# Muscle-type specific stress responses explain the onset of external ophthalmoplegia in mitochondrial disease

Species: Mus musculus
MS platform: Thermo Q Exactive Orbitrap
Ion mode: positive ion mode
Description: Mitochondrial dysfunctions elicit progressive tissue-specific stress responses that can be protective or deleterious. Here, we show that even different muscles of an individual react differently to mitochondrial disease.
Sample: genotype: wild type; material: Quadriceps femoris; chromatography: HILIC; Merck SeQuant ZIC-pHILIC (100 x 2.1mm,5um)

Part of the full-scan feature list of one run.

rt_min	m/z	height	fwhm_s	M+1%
3.68	96.044	1.3e6	9	-
3.68	286.111	1.3e6	6	-
3.68	303.145	1.3e6	6	-
3.68	417.234	1.2e6	6	-
3.68	357.213	1.2e6	5	-
3.68	223.108	1.1e6	5	-
3.68	332.243	1.1e6	6	-
3.68	136.039	1.1e6	6	-
3.68	402.212	1.0e6	5	26
3.68	186.059	9.9e5	5	-
3.68	237.123	9.7e5	6	-
3.68	132.102	9.2e5	7	-
3.68	253.118	8.9e5	6	-
3.68	297.154	8.7e5	5	-
3.68	176.164	8.7e5	6	-
3.68	119.061	7.7e5	7	-
3.68	300.192	7.6e5	5	-
3.68	124.087	7.3e5	5	-
3.68	161.092	7.2e5	5	-
3.68	164.082	7.0e5	6	-
3.68	79.042	6.4e5	7	-
3.68	258.170	6.4e5	5	-
3.68	154.050	6.3e5	6	-
3.68	326.207	6.0e5	5	-
3.68	365.120	5.9e5	5	-
3.68	136.062	5.9e5	9	-
3.68	152.071	5.6e5	5	-
3.68	387.223	5.5e5	5	-
3.68	381.384	5.5e5	5	-
3.68	157.097	5.4e5	7	-
3.68	58.065	5.2e5	5	-
3.68	286.201	5.0e5	5	-
3.68	548.202	5.0e5	5	-
3.68	178.159	5.0e5	8	-
3.68	180.102	5.0e5	5	-
3.68	295.165	5.0e5	5	-
3.68	150.058	4.8e5	5	-
3.68	373.208	4.6e5	5	-
3.68	138.091	4.5e5	5	-
3.68	140.071	4.4e5	6	-
3.68	78.034	4.4e5	5	-
3.68	294.145	4.2e5	5	-
3.68	350.171	4.1e5	5	-
3.68	128.107	4.1e5	7	-
3.68	70.065	4.1e5	5	-
3.68	193.108	4.0e5	6	-
3.68	113.071	3.8e5	7	-
3.68	182.081	3.7e5	8	-
3.68	156.138	3.7e5	7	-
3.68	106.029	3.6e5	7	-
3.68	276.134	3.4e5	7	-
3.68	84.064	3.4e5	34	-
3.68	188.164	3.3e5	7	-
3.68	177.066	3.3e5	8	-
3.68	316.212	3.3e5	8	-
3.68	188.201	3.0e5	11	-
3.68	131.118	2.7e5	8	-
3.68	155.082	2.7e5	6	-
3.68	164.107	2.1e5	12	-
3.68	84.080	2.0e5	9	-
3.68	67.029	2.0e5	28	-
3.68	185.092	1.8e5	9	-
3.70	219.134	2.0e6	8	-
3.70	116.107	8.4e5	8	-
3.70	127.087	7.9e5	6	-
3.70	118.123	6.9e5	5	-
3.70	465.234	6.3e5	8	-
3.70	101.071	4.4e5	9	-
3.70	196.097	3.9e5	14	-
3.70	135.092	3.7e5	7	-
3.70	460.238	3.0e5	5	-
3.70	198.113	2.8e5	7	-
3.70	59.049	1.9e5	8	-
3.70	168.102	1.8e5	9	-
3.70	318.228	1.7e5	9	-
3.70	199.108	1.7e5	12	-
3.70	171.102	1.6e5	11	-
3.70	154.086	1.6e5	12	-
3.72	226.129	1.1e6	7	-
3.72	124.076	7.0e5	6	-
3.72	171.993	5.3e5	3	-
3.72	149.082	3.6e5	7	-
3.72	199.004	3.4e5	5	-
3.72	97.076	3.3e5	8	-
3.72	363.239	2.7e5	12	-
3.74	207.134	2.0e6	7	-
3.74	166.086	1.8e6	9	12
3.74	60.045	4.5e5	11	-
3.74	163.097	2.4e5	4	-
3.74	147.076	1.5e5	6	-
3.74	162.112	1.5e5	22	-
3.76	269.161	2.1e6	13	12
3.76	139.050	1.9e6	7	-
3.76	121.040	7.7e5	7	-
3.76	247.111	5.2e5	11	-
3.76	232.129	3.5e5	6	-
3.76	271.075	3.2e5	5	-
3.76	146.027	2.9e5	7	-
3.76	274.165	2.5e5	9	-
3.76	225.090	1.6e5	9	-
